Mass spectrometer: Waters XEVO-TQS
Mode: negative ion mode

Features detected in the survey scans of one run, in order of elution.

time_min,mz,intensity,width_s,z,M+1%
9.31,260.920,1.3e7,16,-,-
9.31,260.856,1.2e7,14,-,-
9.31,260.792,1.0e7,12,-,-
9.31,254.197,1.0e7,8,-,-
9.31,260.472,9.9e6,12,-,-
9.31,256.310,9.2e6,8,-,-
9.31,278.785,8.5e6,12,-,-
9.31,260.408,8.3e6,12,-,-
9.31,276.608,6.7e6,10,-,-
9.31,276.800,6.5e6,12,-,-
9.35,230.312,2.0e7,10,-,-
9.35,236.780,1.9e7,12,-,-
9.35,236.844,1.8e7,10,-,-
9.35,257.334,1.8e7,8,-,-
9.35,233.258,1.8e7,12,-,-
9.35,232.233,1.8e7,12,-,-
9.35,236.523,1.7e7,12,-,-
9.35,257.590,1.7e7,20,-,-
9.35,235.243,1.6e7,12,-,-
9.35,257.974,1.6e7,22,-,-
9.35,258.038,1.6e7,14,-,-
9.35,236.651,1.5e7,12,-,-
9.35,236.459,1.4e7,10,-,-
9.35,234.218,1.3e7,8,-,-
9.35,230.248,1.3e7,10,-,-
9.35,231.209,1.3e7,12,-,-
9.35,256.246,1.2e7,8,-,-
9.35,231.273,1.1e7,10,-,-
9.35,233.322,1.1e7,8,-,-
9.35,253.364,1.1e7,8,-,-
9.35,236.331,1.1e7,12,-,-
9.35,258.167,1.1e7,10,-,-
9.35,260.664,1.1e7,14,-,-
9.35,334.619,9.1e6,10,-,-
9.35,258.231,8.9e6,8,-,-
9.35,257.270,8.7e6,10,-,-
9.35,253.300,8.5e6,8,-,-
9.35,276.736,8.2e6,12,-,-
9.35,236.267,8.2e6,12,-,-
9.35,235.371,6.9e6,14,-,-
9.35,276.672,6.9e6,12,-,-
9.35,233.386,6.3e6,12,-,-
9.35,234.154,5.0e6,14,-,-
9.38,175.306,1.5e7,12,-,-
9.38,332.506,1.5e7,10,-,-
9.38,159.681,1.5e7,12,-,-
9.38,159.809,1.4e7,12,-,-
9.38,159.937,1.4e7,12,-,-
9.38,159.873,1.3e7,10,-,-
9.38,160.065,1.2e7,47,-,-
9.38,160.193,1.2e7,12,-,-
9.38,161.858,1.2e7,8,-,-
9.38,159.617,1.2e7,10,-,-
9.38,160.001,1.2e7,27,-,-
9.38,159.745,1.1e7,24,-,-
9.38,330.457,1.1e7,14,-,-
9.38,159.425,1.1e7,8,-,-
9.38,159.489,1.1e7,10,-,-
9.38,159.553,1.0e7,10,-,-
9.38,161.922,1.0e7,8,-,-
9.38,161.602,1.0e7,8,-,-
9.38,161.730,1.0e7,8,-,-
9.38,261.112,1.0e7,12,-,-
9.38,161.666,1.0e7,8,-,-
9.38,161.794,9.4e6,8,-,-
9.38,332.570,9.0e6,16,-,-
9.38,334.491,9.0e6,10,-,-
9.38,332.250,9.0e6,14,-,-
9.38,161.986,8.9e6,8,-,-
9.38,162.178,8.8e6,10,-,-
9.38,330.969,8.2e6,10,-,-
9.38,261.368,8.2e6,8,-,-
9.38,147.001,7.4e6,8,-,-
9.38,260.152,7.4e6,14,-,-
9.38,162.242,7.3e6,10,-,-
9.38,334.683,7.3e6,8,-,-
9.38,159.361,7.1e6,12,-,-
9.38,334.939,6.7e6,12,-,-
9.38,261.432,6.1e6,10,-,-
9.38,147.194,5.6e6,14,-,-
9.38,190.098,5.5e6,12,-,-
9.38,335.003,4.8e6,8,-,-
9.41,160.129,1.4e7,10,-,-
9.41,332.378,1.3e7,10,-,-
9.41,259.767,1.3e7,8,-,-
9.41,332.698,1.2e7,10,-,-
9.41,259.831,1.2e7,10,-,-
9.41,257.398,1.2e7,20,-,-
9.41,332.954,1.1e7,12,-,-
9.41,260.023,1.1e7,10,-,-
9.41,332.442,1.1e7,14,-,-
9.41,259.639,1.1e7,8,-,-
9.41,259.703,1.1e7,8,-,-
9.41,332.826,1.1e7,14,-,-
9.41,259.511,1.1e7,8,-,-
9.41,330.585,1.0e7,8,-,-
9.41,259.575,1.0e7,14,-,-
9.41,259.447,1.0e7,8,-,-
9.41,332.890,1.0e7,14,-,-
9.41,330.393,1.0e7,8,-,-
